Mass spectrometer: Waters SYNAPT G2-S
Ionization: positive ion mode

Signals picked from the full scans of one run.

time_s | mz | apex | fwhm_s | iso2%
258 | 463.086 | 4.3e2 | 8 | -
258 | 477.100 | 4.3e2 | 7 | -
258 | 223.143 | 4.2e2 | 9 | -
258 | 398.033 | 3.9e2 | 16 | -
258 | 109.101 | 3.6e2 | 13 | -
260 | 773.074 | 1.6e3 | 12 | -
260 | 132.138 | 1.2e3 | 5 | -
260 | 206.102 | 6.4e2 | 11 | -
260 | 154.051 | 6.1e2 | 5 | -
260 | 188.090 | 6.0e2 | 11 | -
260 | 523.044 | 5.6e2 | 12 | -
260 | 143.117 | 4.9e2 | 7 | -
260 | 187.074 | 4.7e2 | 5 | -
260 | 241.069 | 3.6e2 | 6 | -
260 | 343.160 | 3.6e2 | 7 | -
260 | 148.004 | 3.5e2 | 17 | -
261 | 150.055 | 1.2e3 | 9 | -
261 | 326.086 | 1.1e3 | 8 | -
262 | 157.060 | 7.1e2 | 18 | -
262 | 227.140 | 5.1e2 | 9 | -
262 | 536.164 | 3.9e2 | 10 | -
263 | 610.181 | 1.2e3 | 19 | -
263 | 800.240 | 1.2e3 | 3 | -
264 | 225.123 | 6.0e2 | 3 | -
264 | 326.377 | 3.4e2 | 21 | -
265 | 181.097 | 7.8e2 | 3 | -
266 | 239.138 | 1.5e3 | 15 | -
266 | 159.113 | 4.4e2 | 5 | -
267 | 772.235 | 1.0e3 | 5 | -
267 | 157.133 | 7.4e2 | 4 | -
267 | 200.175 | 7.0e2 | 3 | -
267 | 112.075 | 6.0e2 | 4 | -
267 | 218.138 | 4.0e2 | 6 | -
268 | 149.021 | 8.4e2 | 15 | -
268 | 487.505 | 6.6e2 | 13 | -
268 | 388.392 | 5.8e2 | 29 | -
268 | 168.148 | 5.1e2 | 4 | -
269 | 347.034 | 8.5e2 | 10 | -
269 | 341.025 | 7.7e2 | 17 | -
269 | 227.140 | 7.4e2 | 6 | -
269 | 182.189 | 4.8e2 | 26 | -
270 | 431.096 | 1.4e3 | 5 | -
270 | 255.065 | 1.3e3 | 5 | -
270 | 760.222 | 1.2e3 | 11 | -
270 | 346.221 | 8.4e2 | 6 | -
270 | 550.627 | 8.2e2 | 21 | -
270 | 835.238 | 6.5e2 | 14 | -
270 | 615.402 | 5.3e2 | 15 | -
271 | 363.007 | 1.4e3 | 13 | -
271 | 241.271 | 3.5e2 | 24 | -
272 | 832.226 | 8.7e2 | 5 | -
272 | 124.111 | 4.5e2 | 4 | -
272 | 467.162 | 3.9e2 | 15 | -
275 | 159.122 | 3.9e2 | 19 | -
276 | 268.299 | 1.4e3 | 21 | -
276 | 833.238 | 1.3e3 | 12 | -
276 | 515.535 | 1.1e3 | 24 | -
276 | 174.112 | 9.5e2 | 13 | -
276 | 428.187 | 8.4e2 | 6 | -
276 | 444.161 | 8.0e2 | 13 | -
276 | 332.132 | 5.6e2 | 23 | -
276 | 364.099 | 4.8e2 | 16 | -
276 | 799.248 | 4.0e2 | 19 | -
276 | 211.068 | 3.5e2 | 11 | -
277 | 459.473 | 1.3e3 | 19 | -
277 | 209.128 | 1.3e3 | 5 | -
277 | 760.217 | 1.3e3 | 14 | -
277 | 116.047 | 1.1e3 | 6 | -
277 | 241.154 | 8.4e2 | 7 | -
277 | 133.076 | 7.8e2 | 7 | -
277 | 136.039 | 5.4e2 | 12 | -
277 | 134.096 | 5.1e2 | 28 | -
277 | 762.213 | 4.2e2 | 12 | -
277 | 251.138 | 3.9e2 | 6 | -
277 | 142.086 | 3.7e2 | 9 | -
278 | 305.302 | 1.2e3 | 20 | -
278 | 262.165 | 5.2e2 | 6 | -
278 | 483.134 | 4.5e2 | 9 | -
278 | 380.072 | 4.2e2 | 6 | -
279 | 362.368 | 1.3e3 | 21 | -
279 | 225.123 | 7.6e2 | 6 | -
279 | 705.130 | 4.2e2 | 6 | -
279 | 269.302 | 3.6e2 | 19 | -
279 | 707.124 | 3.5e2 | 8 | -
280 | 779.151 | 9.9e2 | 5 | -
280 | 780.149 | 9.0e2 | 4 | 37
280 | 482.116 | 6.9e2 | 7 | -
280 | 439.170 | 4.6e2 | 7 | -
280 | 134.019 | 4.5e2 | 4 | -
280 | 288.015 | 3.9e2 | 4 | -
281 | 218.943 | 1.4e3 | 5 | -
281 | 798.732 | 9.7e2 | 9 | -
281 | 198.052 | 9.4e2 | 5 | -
281 | 310.846 | 4.6e2 | 10 | -
281 | 112.896 | 4.0e2 | 7 | -
281 | 486.838 | 3.9e2 | 7 | -
281 | 164.971 | 3.6e2 | 7 | -
281 | 606.775 | 3.5e2 | 10 | -
282 | 766.733 | 1.4e3 | 12 | -
282 | 668.755 | 1.4e3 | 6 | -
